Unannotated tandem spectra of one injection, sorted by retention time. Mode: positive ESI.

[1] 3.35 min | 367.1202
               No.                m/z  RelativeIntensity
                 1           188.0503                 16
                 2           164.0210                 12
                 3           163.0170                100
                 4           159.0687                  4
                 5           146.0365                  8
                 6           145.0052                 18
                 7           135.0190                 24
                 8           120.0544                  4
                 9           117.0064                  8
                10           110.0427                  3

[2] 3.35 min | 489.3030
               No.                m/z  RelativeIntensity
                 1           245.1130                 34
                 2           229.1379                 21
                 3           217.1167                 43
                 4           211.1256                 33
                 5           183.1292                 80
                 6           129.0770                 19
                 7           120.0545                100
                 8           110.0434                 20
                 9            86.0657                 47
                10            70.0317                 35

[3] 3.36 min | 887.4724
               No.                m/z  RelativeIntensity
                 1           887.4707                100
                 2           627.3505                 22
                 3           552.3744                 21
                 4           480.2768                 62
                 5           383.2202                 45
                 6           365.2101                 49
                 7           337.2143                 39
                 8           229.1385                 42
                 9           211.1265                 17
                10           183.1295                 20

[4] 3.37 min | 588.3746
               No.                m/z  RelativeIntensity
                 1           358.2037                 45
                 2           324.2179                 19
                 3           246.1165                 18
                 4           245.1134                100
                 5           231.1537                 17
                 6           217.1164                 74
                 7           211.1266                 70
                 8           183.1293                 78
                 9           120.0545                 29
                10            86.0655                 21

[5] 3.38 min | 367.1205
               No.                m/z  RelativeIntensity
                 1           188.0487                 15
                 2           163.0170                100
                 3           145.0048                 25
                 4           135.0191                 20
                 5           129.0782                 15
                 6           120.0544                 39
                 7           110.0429                 36
                 8            86.0657                 22
                 9            84.0487                 21
                10            70.0318                 22

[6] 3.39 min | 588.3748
               No.                m/z  RelativeIntensity
                 1           358.2036                 44
                 2           324.2181                 18
                 3           246.1165                 19
                 4           245.1134                100
                 5           231.1543                 18
                 6           217.1163                 75
                 7           211.1266                 63
                 8           183.1293                 74
                 9           120.0545                 32
                10            86.0655                 25

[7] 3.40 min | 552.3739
               No.                m/z  RelativeIntensity
                 1           552.3723                  5
                 2           324.2177                 10
                 3           230.1418                 13
                 4           229.1385                100
                 5           212.1297                  8
                 6           211.1264                 49
                 7           184.1331                  6
                 8           183.1295                 42
                 9            86.0653                 10
                10            70.0318                 10

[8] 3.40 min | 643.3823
               No.                m/z  RelativeIntensity
                 1           399.1957                 13
                 2           343.2319                 20
                 3           342.2291                 85
                 4           302.1381                 13
                 5           284.1270                 23
                 6           245.1706                 17
                 7           211.1266                 70
                 8           183.1293                100
                 9           155.0588                 55
                10           127.0608                 29

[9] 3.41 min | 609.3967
               No.                m/z  RelativeIntensity
                 1           439.2859                  7
                 2           268.1517                 34
                 3           230.1419                 14
                 4           229.1384                100
                 5           211.1264                 14
                 6           183.1293                 31
                 7           171.0915                  7
                 8           143.0937                  9
                 9            86.0653                  8
                10            70.0317                 12

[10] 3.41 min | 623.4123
               No.                m/z  RelativeIntensity
                 1           558.0146                 33
                 2           540.0040                100
                 3           477.9854                 38
                 4           475.9901                 23
                 5           455.9831                 19
                 6           415.9651                 14
                 7           393.9629                 24
                 8           282.1687                 16
                 9           229.1388                 59
                10           183.1293                 20

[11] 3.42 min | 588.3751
               No.                m/z  RelativeIntensity
                 1           358.2038                 45
                 2           246.1165                 20
                 3           245.1133                100
                 4           231.1542                 20
                 5           217.1164                 75
                 6           211.1265                 71
                 7           183.1294                 74
                 8           120.0544                 34
                 9            86.0655                 29
                10            70.0314                 20

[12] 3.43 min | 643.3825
               No.                m/z  RelativeIntensity
                 1           343.2325                 17
                 2           342.2292                 73
                 3           302.1378                 14
                 4           284.1269                 22
                 5           245.1709                 15
                 6           211.1265                 67
                 7           183.1293                100
                 8           155.0591                 55
                 9           127.0613                 27
                10           120.0542                 14

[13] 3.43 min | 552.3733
               No.                m/z  RelativeIntensity
                 1           230.1418                 13
                 2           229.1384                100
                 3           211.1263                 45
                 4           183.1288                 44
                 5           150.0677                 25
                 6           136.0512                 13
                 7           120.0538                 20
                 8           110.0445                 14
                 9            86.0652                 21
                10            70.0315                 19

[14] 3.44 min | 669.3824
               No.                m/z  RelativeIntensity
                 1           426.2010                 27
                 2           425.1970                 92
                 3           397.2010                 97
                 4           312.1083                 67
                 5           245.1702                 29
                 6           229.1382                100
                 7           211.1270                 28
                 8           183.1297                 40
                 9           120.0545                 24
                10            86.0655                 98

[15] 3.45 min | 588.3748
               No.                m/z  RelativeIntensity
                 1           358.2039                 37
                 2           324.2173                 22
                 3           263.1253                 76
                 4           245.1135                100
                 5           217.1166                 70
                 6           211.1266                 94
                 7           183.1293                 88
                 8           120.0545                 39
                 9            86.0656                 38
                10            70.0316                 27

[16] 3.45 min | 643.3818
               No.                m/z  RelativeIntensity
                 1           343.2314                 19
                 2           342.2291                 67
                 3           229.1394                 25
                 4           211.1267                 75
                 5           183.1295                100
                 6           155.0592                 52
                 7           127.0614                 20
                 8           120.0538                 25
                 9            86.0653                 21
                10            70.0314                 27

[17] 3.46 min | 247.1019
               No.                m/z  RelativeIntensity
                 1           245.1143                 45
                 2           230.0889                 53
                 3           229.0807                100
                 4           215.0641                 38
                 5           213.0855                 25
                 6           204.0631                 23
                 7           201.0841                 42
                 8           187.0659                 50
                 9           120.0529                 22
                10           110.0429                 25

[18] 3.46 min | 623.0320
               No.                m/z  RelativeIntensity
                 1           623.0323                 79
                 2           558.0149                 33
                 3           540.0046                100
                 4           477.9850                 37
                 5           475.9907                 22
                 6           455.9828                 19
                 7           415.9657                 12
                 8           413.9708                 16
                 9           393.9644                 24
                10           331.9443                 14

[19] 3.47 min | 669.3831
               No.                m/z  RelativeIntensity
                 1           425.1974                 70
                 2           397.2016                 55
                 3           338.1986                 46
                 4           312.1087                 42
                 5           229.1375                 56
                 6           211.1266                 39
                 7           183.1295                 36
                 8           129.0773                 50
                 9           120.0544                 65
                10            86.0653                100

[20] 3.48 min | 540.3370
               No.                m/z  RelativeIntensity
                 1           409.2377                  8
                 2           381.2425                  9
                 3           296.1485                 25
                 4           268.1509                 14
                 5           245.1709                 28
                 6           199.1618                 16
                 7           183.0562                  8
                 8           155.0588                  9
                 9            87.0689                  7
                10            86.0654                100

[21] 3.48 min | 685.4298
               No.                m/z  RelativeIntensity
                 1           685.4283                 19
                 2           455.2597                 23
                 3           441.3021                 51
                 4           342.1722                 25
                 5           324.2178                 39
                 6           245.1133                 66
                 7           231.1542                 31
                 8           217.1164                 42
                 9           211.1266                100
                10           183.1294                 77

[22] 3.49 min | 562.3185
               No.                m/z  RelativeIntensity
                 1           562.3205                100
                 2           450.2371                 24
                 3           449.2325                 82
                 4           403.2237                 13
                 5           336.1439                 37
                 6           245.0997                  7
                 7           159.0696                 13
                 8           120.0541                  9
                 9           110.0430                  8
                10            86.0656                  9

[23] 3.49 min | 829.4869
               No.                m/z  RelativeIntensity
                 1           829.4863                 44
                 2           712.4039                 36
                 3           599.3162                 32
                 4           441.3018                100
                 5           361.1794                 50
                 6           324.2181                 49
                 7           242.0994                 47
                 8           217.1166                 52
                 9           211.1265                 93
                10           183.1295                 62

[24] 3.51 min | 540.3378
               No.                m/z  RelativeIntensity
                 1           381.2408                  9
                 2           296.1473                 16
                 3           268.1517                 14
                 4           245.1694                 21
                 5           199.1619                 14
                 6           183.0564                  7
                 7           155.0590                 10
                 8           120.0547                 11
                 9           110.0443                  7
                10            86.0654                100

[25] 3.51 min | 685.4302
               No.                m/z  RelativeIntensity
                 1           685.4295                 19
                 2           441.3011                 49
                 3           342.1724                 25
                 4           324.2178                 35
                 5           245.1130                 66
                 6           231.1542                 28
                 7           229.1381                 21
                 8           217.1165                 38
                 9           211.1267                100
                10           183.1296                 81

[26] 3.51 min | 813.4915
               No.                m/z  RelativeIntensity
                 1           813.4897                 54
                 2           696.4089                 32
                 3           583.3215                 38
                 4           441.3020                100
                 5           345.1824                 47
                 6           324.2177                 47
                 7           226.1027                 41
                 8           217.1160                 44
                 9           211.1266                 88
                10           183.1288                 59

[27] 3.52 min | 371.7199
               No.                m/z  RelativeIntensity
                 1           302.1369                 26
                 2           284.1257                 69
                 3           217.1165                 32
                 4           211.1268                 24
                 5           195.1304                 24
                 6           183.1296                 70
                 7           155.0588                100
                 8           127.0614                 49
                 9           120.0541                 28
                10            86.0656                 47

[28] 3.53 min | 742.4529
               No.                m/z  RelativeIntensity
                 1           742.4520                 26
                 2           625.3704                 25
                 3           441.3021                 74
                 4           399.1960                 28
                 5           324.2180                 40
                 6           284.1271                 28
                 7           231.1544                 33
                 8           211.1267                100
                 9           183.1296                 82
                10           155.0592                 48

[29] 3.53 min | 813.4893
               No.                m/z  RelativeIntensity
                 1           813.4871                 54
                 2           583.3226                 31
                 3           442.3064                 29
                 4           441.3010                100
                 5           345.1822                 51
                 6           324.2177                 44
                 7           226.1021                 38
                 8           217.1163                 50
                 9           211.1265                100
                10           183.1295                 87

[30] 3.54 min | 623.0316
               No.                m/z  RelativeIntensity
                 1           623.0319                 81
                 2           558.0145                 35
                 3           540.0038                100
                 4           477.9845                 38
                 5           475.9904                 24
                 6           455.9828                 22
                 7           415.9659                 16
                 8           413.9713                 14
                 9           393.9638                 22
                10           331.9441                 10

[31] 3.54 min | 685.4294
               No.                m/z  RelativeIntensity
                 1           441.3029                 43
                 2           360.1833                 66
                 3           342.1738                 35
                 4           263.1261                 36
                 5           245.1142                 72
                 6           229.1385                 66
                 7           217.1173                 50
                 8           211.1264                100
                 9           183.1291                 94
                10           120.0544                 36

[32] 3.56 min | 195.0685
               No.                m/z  RelativeIntensity
                 1           195.0683                 26
                 2           166.0885                  5
                 3           151.0634                 11
                 4           139.0438                  5
                 5           138.0418                100
                 6           125.0455                  4
                 7           123.0162                 13
                 8           110.0432                 24
                 9           109.0121                  4
                10            83.0293                  9

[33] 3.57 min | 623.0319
               No.                m/z  RelativeIntensity
                 1           623.0313                 80
                 2           558.0149                 32
                 3           540.0043                100
                 4           477.9857                 35
                 5           475.9896                 24
                 6           455.9828                 19
                 7           415.9656                 14
                 8           413.9706                 14
                 9           393.9639                 23
                10           331.9430                 13

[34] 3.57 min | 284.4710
               No.                m/z  RelativeIntensity
                 1           235.1041                 22
                 2           228.1273                 15
                 3           211.1009                 43
                 4           207.1064                 10
                 5           185.0843                 10
                 6           162.0834                  9
                 7           156.0542                 51
                 8           139.0622                 16
                 9           110.0433                100
                10            70.0316                 11

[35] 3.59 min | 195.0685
               No.                m/z  RelativeIntensity
                 1           195.0689                 24
                 2           166.0875                  3
                 3           151.0628                  9
                 4           139.0437                  3
                 5           138.0416                100
                 6           137.0468                  3
                 7           123.0163                 14
                 8           110.0433                 24
                 9           109.0122                  5
                10            83.0291                  8

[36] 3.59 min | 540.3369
               No.                m/z  RelativeIntensity
                 1           296.1482                 19
                 2           268.1519                 12
                 3           245.1705                 36
                 4           226.1023                 11
                 5           207.0956                 18
                 6           199.1623                 16
                 7           183.1278                  8
                 8           120.0540                 14
                 9           110.0434                 10
                10            86.0655                100

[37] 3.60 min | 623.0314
               No.                m/z  RelativeIntensity
                 1           623.0312                 79
                 2           558.0143                 32
                 3           540.0042                100
                 4           477.9853                 38
                 5           475.9893                 21
                 6           455.9826                 19
                 7           415.9669                 14
                 8           413.9707                 15
                 9           393.9634                 25
                10           331.9441                 13

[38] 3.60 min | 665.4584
               No.                m/z  RelativeIntensity
                 1           452.2891                 26
                 2           451.2861                 80
                 3           423.2907                 49
                 4           339.2009                 21
                 5           338.1981                100
                 6           310.2009                 34
                 7           229.1385                 76
                 8           211.1264                 31
                 9           183.1294                 30
                10            86.0654                 85

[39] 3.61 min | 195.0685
               No.                m/z  RelativeIntensity
                 1           195.0686                 26
                 2           151.0637                  6
                 3           139.0444                  3
                 4           138.0417                100
                 5           137.0473                  2
                 6           123.0166                 16
                 7           110.0437                 27
                 8           109.0119                  5
                 9            83.0288                 10
                10            69.0108                  2

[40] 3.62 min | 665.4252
               No.                m/z  RelativeIntensity
                 1           452.2899                 25
                 2           451.2861                 85
                 3           423.2901                 47
                 4           339.2006                 23
                 5           338.1978                100
                 6           310.2013                 36
                 7           229.1383                 40
                 8           211.1267                 35
                 9           183.1293                 35
                10            86.0655                 87

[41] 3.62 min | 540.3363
               No.                m/z  RelativeIntensity
                 1           296.1479                 17
                 2           245.1705                 29
                 3           211.1264                 14
                 4           199.1605                 17
                 5           155.0591                 14
                 6           129.0775                 16
                 7           120.0544                 25
                 8           110.0430                 20
                 9            86.0653                100
                10            70.0317                 14

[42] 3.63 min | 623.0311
               No.                m/z  RelativeIntensity
                 1           623.0317                 83
                 2           558.0148                 33
                 3           540.0038                100
                 4           477.9849                 37
                 5           475.9892                 24
                 6           455.9828                 20
                 7           415.9664                 14
                 8           413.9706                 14
                 9           393.9629                 25
                10           331.9449                 13

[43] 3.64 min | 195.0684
               No.                m/z  RelativeIntensity
                 1           195.0687                 29
                 2           166.0880                  4
                 3           151.0638                  5
                 4           139.0444                  5
                 5           138.0416                100
                 6           125.0438                  3
                 7           123.0166                 14
                 8           110.0435                 25
                 9           109.0110                  6
                10            83.0286                  6

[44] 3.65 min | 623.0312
               No.                m/z  RelativeIntensity
                 1           623.0316                 76
                 2           558.0140                 31
                 3           540.0037                100
                 4           477.9846                 37
                 5           475.9897                 23
                 6           455.9827                 20
                 7           415.9668                 15
                 8           413.9705                 13
                 9           393.9628                 22
                10           331.9435                 12

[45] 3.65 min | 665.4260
               No.                m/z  RelativeIntensity
                 1           451.2859                 31
                 2           423.2907                 19
                 3           342.2288                 20
                 4           338.1989                 30
                 5           322.1646                 25
                 6           229.1385                100
                 7           211.1260                 32
                 8           183.1291                 49
                 9           120.0543                 21
                10            86.0653                 49

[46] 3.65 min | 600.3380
               No.                m/z  RelativeIntensity
                 1           372.1846                 21
                 2           344.1861                 10
                 3           229.1375                 37
                 4           197.1090                 12
                 5           121.0576                 10
                 6           120.0543                100
                 7           116.0437                 23
                 8           110.0438                 11
                 9            86.0656                 41
                10            70.0317                 11

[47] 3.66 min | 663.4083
               No.                m/z  RelativeIntensity
                 1           439.2859                  6
                 2           323.1665                  5
                 3           322.1655                 28
                 4           239.1239                  6
                 5           230.1421                 13
                 6           229.1382                100
                 7           211.1264                  7
                 8           183.1291                 24
                 9            86.0656                  5
                10            70.0321                 12

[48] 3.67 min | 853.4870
               No.                m/z  RelativeIntensity
                 1           623.3177                 56
                 2           595.3230                 50
                 3           510.2312                 37
                 4           441.3025                 41
                 5           413.1764                 85
                 6           385.1797                 70
                 7           324.2178                 24
                 8           266.0999                 40
                 9           211.1267                 38
                10           183.1293                100

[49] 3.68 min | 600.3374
               No.                m/z  RelativeIntensity
                 1           229.1381                100
                 2           211.1273                 18
                 3           197.1072                 17
                 4           183.1289                 22
                 5           136.0516                 24
                 6           129.0762                 22
                 7           120.0543                 94
                 8           116.0435                 20
                 9           110.0444                 30
                10            86.0649                 49

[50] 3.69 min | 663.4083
               No.                m/z  RelativeIntensity
                 1           323.1686                  5
                 2           322.1653                 27
                 3           239.1228                  6
                 4           230.1412                 14
                 5           229.1382                100
                 6           211.1265                  6
                 7           197.1103                  3
                 8           183.1291                 21
                 9            86.0648                  3
                10            70.0317                 13

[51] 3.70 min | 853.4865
               No.                m/z  RelativeIntensity
                 1           623.3188                 39
                 2           595.3214                 38
                 3           510.2308                 33
                 4           441.3022                 57
                 5           413.1754                 77
                 6           385.1799                 65
                 7           324.2174                 29
                 8           266.0992                 28
                 9           211.1266                 52
                10           183.1292                100

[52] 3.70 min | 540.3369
               No.                m/z  RelativeIntensity
                 1           296.1462                 24
                 2           268.1503                 14
                 3           245.1694                 23
                 4           211.1252                 19
                 5           199.1601                 15
                 6           183.1298                 17
                 7           155.0598                 16
                 8           120.0544                 38
                 9            86.0651                100
                10            70.0313                 14

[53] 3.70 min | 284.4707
               No.                m/z  RelativeIntensity
                 1           282.0984                 12
                 2           253.1154                 13
                 3           235.1041                 45
                 4           228.1277                 16
                 5           211.1017                 62
                 6           207.1056                 16
                 7           156.0540                 67
                 8           111.0459                 12
                 9           110.0436                100
                10            70.0309                 13

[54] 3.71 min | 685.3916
               No.                m/z  RelativeIntensity
                 1           685.3903                100
                 2           573.3046                 12
                 3           572.3077                 28
                 4           229.1393                 17
                 5           183.1287                 11
                 6           136.0504                 10
                 7           120.0547                 18
                 8           110.0433                 20
                 9            86.0648                 18
                10            70.0311                 12

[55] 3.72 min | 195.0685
               No.                m/z  RelativeIntensity
                 1           195.0681                 24
                 2           154.0520                  2
                 3           139.0466                  3
                 4           138.0417                100
                 5           125.0448                 31
                 6           123.0168                 16
                 7           110.0435                 27
                 8           110.0195                 10
                 9           109.0116                  3
                10            83.0283                  9

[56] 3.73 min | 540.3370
               No.                m/z  RelativeIntensity
                 1           296.1496                 31
                 2           245.1702                 21
                 3           211.1252                 21
                 4           199.1613                 19
                 5           195.0685                 26
                 6           129.0761                 29
                 7           120.0540                 36
                 8           110.0438                 40
                 9            86.0652                100
                10            70.0316                 26

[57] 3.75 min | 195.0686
               No.                m/z  RelativeIntensity
                 1           195.0687                 25
                 2           139.0458                  3
                 3           138.0416                100
                 4           125.0449                  7
                 5           123.0168                 15
                 6           110.0436                 25
                 7           110.0193                  3
                 8           109.0113                  4
                 9            83.0288                  7
                10            69.0107                  2

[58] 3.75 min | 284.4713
               No.                m/z  RelativeIntensity
                 1           235.1021                 34
                 2           228.1290                 15
                 3           217.0892                 11
                 4           211.1000                 50
                 5           185.0820                 12
                 6           184.0569                 13
                 7           174.9961                 12
                 8           162.0785                 11
                 9           156.0551                 47
                10           110.0439                100

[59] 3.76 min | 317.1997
               No.                m/z  RelativeIntensity
                 1           253.1777                 11
                 2           204.0649                 12
                 3           203.0630                100
                 4           197.1130                  8
                 5           174.0712                 12
                 6           145.0793                 11
                 7           129.0774                 19
                 8           110.0438                 14
                 9            84.0498                 13
                10            70.0319                 10

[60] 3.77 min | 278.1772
               No.                m/z  RelativeIntensity
                 1           233.1161                 73
                 2           218.0916                 73
                 3           205.0823                 57
                 4           203.0668                 40
                 5           191.0661                100
                 6           179.0646                 39
                 7           155.0628                 39
                 8           117.0430                 64
                 9           105.0415                 55
                10            91.0240                 50

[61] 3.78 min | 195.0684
               No.                m/z  RelativeIntensity
                 1           195.0688                 26
                 2           139.0432                  3
                 3           138.0419                100
                 4           125.0448                  4
                 5           123.0162                 16
                 6           110.0437                 25
                 7           109.0116                  4
                 8            83.0291                  6
                 9            70.0311                  2

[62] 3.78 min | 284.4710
               No.                m/z  RelativeIntensity
                 1           235.1016                 29
                 2           228.1278                 19
                 3           211.1018                 59
                 4           207.1049                 14
                 5           169.0815                 12
                 6           162.0812                 13
                 7           156.0540                 54
                 8           111.0476                 10
                 9           110.0433                100
                10            70.0314                 14

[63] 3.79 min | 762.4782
               No.                m/z  RelativeIntensity
                 1           439.2859                 11
                 2           421.2373                 34
                 3           324.1814                 13
                 4           230.1418                 16
                 5           229.1385                100
                 6           211.1269                 19
                 7           183.1292                 55
                 8           120.0543                 11
                 9            86.0658                 13
                10            70.0314                 14

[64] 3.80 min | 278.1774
               No.                m/z  RelativeIntensity
                 1           233.1165                 58
                 2           218.0918                 70
                 3           205.0829                 55
                 4           203.0674                 40
                 5           191.0664                100
                 6           179.0648                 39
                 7           155.0630                 35
                 8           117.0431                 63
                 9           105.0416                 57
                10            91.0240                 52

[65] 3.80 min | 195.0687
               No.                m/z  RelativeIntensity
                 1           195.0686                 24
                 2           139.0448                  3
                 3           138.0417                100
                 4           125.0453                  3
                 5           123.0167                 14
                 6           110.0436                 26
                 7           109.0113                  4
                 8            83.0287                  6

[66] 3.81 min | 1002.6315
               No.                m/z  RelativeIntensity
                 1          1002.6303                100
                 2           760.4673                  4
                 3           689.4172                  2
                 4           671.4120                  3
                 5           590.3543                  2
                 6           588.3420                  2
                 7           489.3025                  3
                 8           390.2323                  2
                 9           229.1409                  2
                10           180.0822                  2

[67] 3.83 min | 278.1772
               No.                m/z  RelativeIntensity
                 1           233.1160                 64
                 2           218.0915                 68
                 3           205.0826                 55
                 4           203.0674                 39
                 5           191.0661                100
                 6           179.0642                 38
                 7           155.0626                 36
                 8           117.0430                 65
                 9           105.0414                 58
                10            91.0240                 54

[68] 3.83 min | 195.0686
               No.                m/z  RelativeIntensity
                 1           195.0686                 29
                 2           154.0495                  3
                 3           139.0448                  4
                 4           138.0418                100
                 5           125.0446                  2
                 6           123.0167                 13
                 7           110.0433                 25
                 8           109.0123                  4
                 9            98.0316                  3
                10            83.0288                  6

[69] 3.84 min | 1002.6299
               No.                m/z  RelativeIntensity
                 1          1002.6295                100
                 2           999.5004                  3
                 3           999.4553                  3
                 4           760.4695                  6
                 5           489.3040                  4
                 6           293.1759                  3
                 7           229.1386                  5
                 8           211.1261                  4
                 9           120.0535                  3
                10            86.0655                  5

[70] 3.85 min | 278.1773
               No.                m/z  RelativeIntensity
                 1           233.1167                 53
                 2           218.0916                 67
                 3           205.0827                 48
                 4           203.0674                 38
                 5           191.0663                100
                 6           179.0646                 38
                 7           155.0631                 36
                 8           117.0432                 60
                 9           105.0415                 49
                10            91.0241                 51

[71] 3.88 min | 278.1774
               No.                m/z  RelativeIntensity
                 1           233.1162                 62
                 2           218.0915                 63
                 3           205.0830                 49
                 4           204.0742                 34
                 5           203.0668                 41
                 6           191.0661                100
                 7           179.0645                 35
                 8           117.0427                 74
                 9           105.0414                 59
                10            91.0239                 54

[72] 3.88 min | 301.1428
               No.                m/z  RelativeIntensity
                 1           301.1417                 33
                 2           257.1511                 18
                 3           229.1536                 14
                 4           154.0814                 10
                 5           153.0798                100
                 6           138.0541                 11
                 7           137.0463                 12
                 8           124.0372                 11
                 9           105.0410                 17
                10           103.0251                 10

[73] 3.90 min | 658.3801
               No.                m/z  RelativeIntensity
                 1           283.1512                 28
                 2           245.1120                 14
                 3           230.1427                 16
                 4           229.1388                100
                 5           217.1159                 21
                 6           183.1293                 15
                 7           120.0543                 12
                 8           110.0431                  9
                 9            86.0657                 11
                10            70.0321                 22

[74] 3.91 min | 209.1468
               No.                m/z  RelativeIntensity
                 1           209.1467                 19
                 2           179.0980                  2
                 3           167.0962                 13
                 4           149.0836                  3
                 5           139.0623                  4
                 6           126.0847                  5
                 7           125.0815                100
                 8           124.0361                  3
                 9            83.0276                  3
                10            82.0210                 14

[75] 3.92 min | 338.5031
               No.                m/z  RelativeIntensity
                 1           244.1503                 55
                 2           182.0972                 32
                 3           147.0902                 24
                 4           129.0761                 36
                 5           120.0546                 27
                 6           114.0287                 17
                 7           110.0434                100
                 8            86.0649                 17
                 9            84.0495                 37
                10            70.0315                 27

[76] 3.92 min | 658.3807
               No.                m/z  RelativeIntensity
                 1           283.1510                 33
                 2           281.1360                 20
                 3           230.1419                 18
                 4           229.1387                100
                 5           217.1148                 26
                 6           183.1291                 32
                 7           136.0507                 19
                 8           120.0543                 20
                 9            86.0656                 18
                10            70.0312                 25

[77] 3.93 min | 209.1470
               No.                m/z  RelativeIntensity
                 1           209.1469                 16
                 2           167.0965                 12
                 3           149.0850                  3
                 4           139.0624                  5
                 5           126.0847                  5
                 6           125.0814                100
                 7           124.0376                  3
                 8           111.0276                  3
                 9            82.0210                 14
                10            81.0127                  3

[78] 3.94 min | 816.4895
               No.                m/z  RelativeIntensity
                 1           573.3083                 25
                 2           572.3060                 65
                 3           502.2693                 26
                 4           501.2670                 82
                 5           473.2725                 25
                 6           339.2002                 10
                 7           338.1978                 45
                 8           235.0913                 12
                 9           136.0510                100
                10            86.0657                 13

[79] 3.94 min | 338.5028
               No.                m/z  RelativeIntensity
                 1           244.1503                 47
                 2           182.0963                 30
                 3           147.0900                 35
                 4           130.0388                 19
                 5           129.0770                 30
                 6           120.0546                 17
                 7           110.0437                100
                 8            86.0656                 17
                 9            84.0496                 45
                10            70.0313                 29

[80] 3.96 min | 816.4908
               No.                m/z  RelativeIntensity
                 1           573.3100                 18
                 2           572.3065                 53
                 3           502.2714                 18
                 4           501.2677                 68
                 5           473.2720                 26
                 6           338.1979                 46
                 7           245.1715                 10
                 8           235.0919                 11
                 9           136.0511                100
                10            86.0655                 16

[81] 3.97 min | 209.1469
               No.                m/z  RelativeIntensity
                 1           209.1469                 16
                 2           179.0995                  3
                 3           167.0956                 13
                 4           154.0506                  4
                 5           149.0832                  4
                 6           126.0846                  3
                 7           125.0813                100
                 8            82.0212                 19
                 9            81.0117                  3
                10            70.0309                  3

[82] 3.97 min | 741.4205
               No.                m/z  RelativeIntensity
                 1           494.2440                  7
                 2           493.2394                 20
                 3           465.2455                  9
                 4           381.1561                 23
                 5           380.1524                 85
                 6           284.0984                 18
                 7           283.0951                100
                 8           256.1019                  9
                 9           255.0985                 51
                10           227.1017                  9

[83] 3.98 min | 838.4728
               No.                m/z  RelativeIntensity
                 1           838.4733                100
                 2           836.3911                  2
                 3           835.4640                  2
                 4           834.4629                  3
                 5           726.3888                  5
                 6           725.3879                 15
                 7           679.3820                  3
                 8           612.3016                  3
                 9           229.1370                  3
                10           120.0543                  3

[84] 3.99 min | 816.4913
               No.                m/z  RelativeIntensity
                 1           573.3093                 16
                 2           572.3058                 47
                 3           502.2706                 19
                 4           501.2666                 60
                 5           473.2717                 26
                 6           338.1975                 44
                 7           245.1710                  9
                 8           235.0922                 12
                 9           136.0510                100
                10            86.0652                 20

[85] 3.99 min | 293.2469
               No.                m/z  RelativeIntensity
                 1           293.2479                 16
                 2           194.1541                 15
                 3           193.1506                100
                 4           178.1262                  4
                 5           152.1029                  6
                 6           151.0998                 51
                 7           150.0925                  7
                 8           137.0826                  5
                 9           136.0748                 12
                10           110.0426                  2

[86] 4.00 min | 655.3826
               No.                m/z  RelativeIntensity
                 1           429.2156                  6
                 2           428.2108                 27
                 3           282.1395                 20
                 4           281.1367                100
                 5           229.1552                 13
                 6           228.1540                 76
                 7           211.1267                 39
                 8           184.1326                  8
                 9           183.1291                 78
                10            70.0314                 21

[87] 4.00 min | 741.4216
               No.                m/z  RelativeIntensity
                 1           494.2416                  7
                 2           493.2399                 17
                 3           465.2453                 10
                 4           381.1553                 23
                 5           380.1529                 89
                 6           284.0981                 21
                 7           283.0949                100
                 8           255.0982                 52
                 9           227.1023                 10
                10           183.1300                  8

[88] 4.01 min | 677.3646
               No.                m/z  RelativeIntensity
                 1           677.3635                100
                 2           495.2748                  7
                 3           494.2715                 23
                 4           422.1993                  5
                 5           250.1391                  4
                 6           229.1384                  2
                 7           183.1296                  2
                 8           136.0512                  2
                 9           120.0544                  3
                10            86.0663                  2

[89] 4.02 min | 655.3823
               No.                m/z  RelativeIntensity
                 1           428.2123                 24
                 2           282.1394                 17
                 3           281.1366                100
                 4           229.1572                 14
                 5           229.1379                 12
                 6           228.1545                 71
                 7           211.1271                 33
                 8           184.1321                  9
                 9           183.1293                 88
                10            70.0318                 29

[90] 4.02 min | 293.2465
               No.                m/z  RelativeIntensity
                 1           293.2476                 14
                 2           194.1544                 12
                 3           193.1506                100
                 4           178.1270                  7
                 5           151.1000                 43
                 6           150.0921                  5
                 7           137.0821                  5
                 8           136.0744                  7
                 9           135.0670                  4
                10           110.0430                  7

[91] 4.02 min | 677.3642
               No.                m/z  RelativeIntensity
                 1           677.3642                100
                 2           495.2741                  8
                 3           494.2683                 24
                 4           422.1985                  4
                 5           250.1379                  3
                 6           229.1381                  3
                 7           129.0766                  3
                 8           120.0545                  6
                 9           110.0432                  3
                10            86.0648                  5

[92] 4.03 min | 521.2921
               No.                m/z  RelativeIntensity
                 1           521.2910                 74
                 2           410.2095                  5
                 3           409.2071                 22
                 4           408.2036                100
                 5           362.1959                 11
                 6           296.1188                  8
                 7           295.1142                 57
                 8           225.1045                  4
                 9           120.0542                  4
                10            86.0644                  5

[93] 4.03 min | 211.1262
               No.                m/z  RelativeIntensity
                 1           211.1274                 12
                 2           194.0587                 11
                 3           193.0571                 75
                 4           169.0543                100
                 5           167.0389                 18
                 6           154.0520                 14
                 7           138.1034                 22
                 8           125.0808                 21
                 9           110.0433                 31
                10            70.0318                 13

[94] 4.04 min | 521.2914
               No.                m/z  RelativeIntensity
                 1           521.2910                 71
                 2           409.2080                 22
                 3           408.2044                100
                 4           362.1977                 12
                 5           338.1920                  5
                 6           296.1162                  8
                 7           295.1145                 56
                 8           207.0961                  4
                 9           129.0772                  5
                10           120.0543                  6

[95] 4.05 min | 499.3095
               No.                m/z  RelativeIntensity
                 1           255.1187                 20
                 2           245.1688                 21
                 3           195.0692                 16
                 4           157.1112                 19
                 5           156.0803                 16
                 6           129.0766                 12
                 7           120.0545                 23
                 8            86.0654                100
                 9            84.0500                 15
                10            70.0311                 12

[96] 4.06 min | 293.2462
               No.                m/z  RelativeIntensity
                 1           293.2462                 10
                 2           207.1661                  7
                 3           194.1537                 10
                 4           193.1508                100
                 5           178.1262                  6
                 6           152.1015                  6
                 7           151.1001                 44
                 8           150.0927                  8
                 9           136.0748                 11
                10           110.0417                  6

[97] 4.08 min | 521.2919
               No.                m/z  RelativeIntensity
                 1           521.2920                 85
                 2           409.2082                 23
                 3           408.2031                100
                 4           295.1169                 49
                 5           211.1258                 14
                 6           195.0679                 27
                 7           120.0546                 28
                 8           110.0410                 16
                 9            86.0649                 21
                10            84.0501                 15

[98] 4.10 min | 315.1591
               No.                m/z  RelativeIntensity
                 1           315.1596                  7
                 2           271.1658                 13
                 3           168.1005                 11
                 4           167.0967                100
                 5           152.0702                  6
                 6           151.0615                  6
                 7           138.0543                 30
                 8           137.0449                  6
                 9           110.0444                  6
                10           103.0264                  7

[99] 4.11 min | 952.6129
               No.                m/z  RelativeIntensity
                 1           950.5864                 62
                 2           949.5785                100
                 3           708.4282                 61
                 4           620.3843                 46
                 5           619.3801                 99
                 6           538.3212                 48
                 7           520.3117                 87
                 8           437.2698                 83
                 9           338.1983                 95
                10           225.1075                 53

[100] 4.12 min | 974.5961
               No.                m/z  RelativeIntensity
                 1           974.5943                100
                 2           972.4963                  3
                 3           972.4468                  3
                 4           971.4625                  3
                 5           861.5127                  5
                 6           229.1376                  6
                 7           211.1270                  3
                 8           163.0182                  3
                 9           136.0508                  4
                10           120.0536                  3

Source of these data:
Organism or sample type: Paenibacillus
Instrument: impact HD
Preparation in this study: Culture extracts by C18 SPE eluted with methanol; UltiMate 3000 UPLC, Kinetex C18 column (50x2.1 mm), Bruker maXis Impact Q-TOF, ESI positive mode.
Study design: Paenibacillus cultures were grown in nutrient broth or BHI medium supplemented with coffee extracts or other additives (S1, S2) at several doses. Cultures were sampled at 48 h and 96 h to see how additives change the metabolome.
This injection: time: 48 h; treatment: coffee extract; medium: Nutrient Broth; material: bacterial culture extract
Project: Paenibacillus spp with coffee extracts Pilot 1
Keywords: Paenibacillus, Coffee
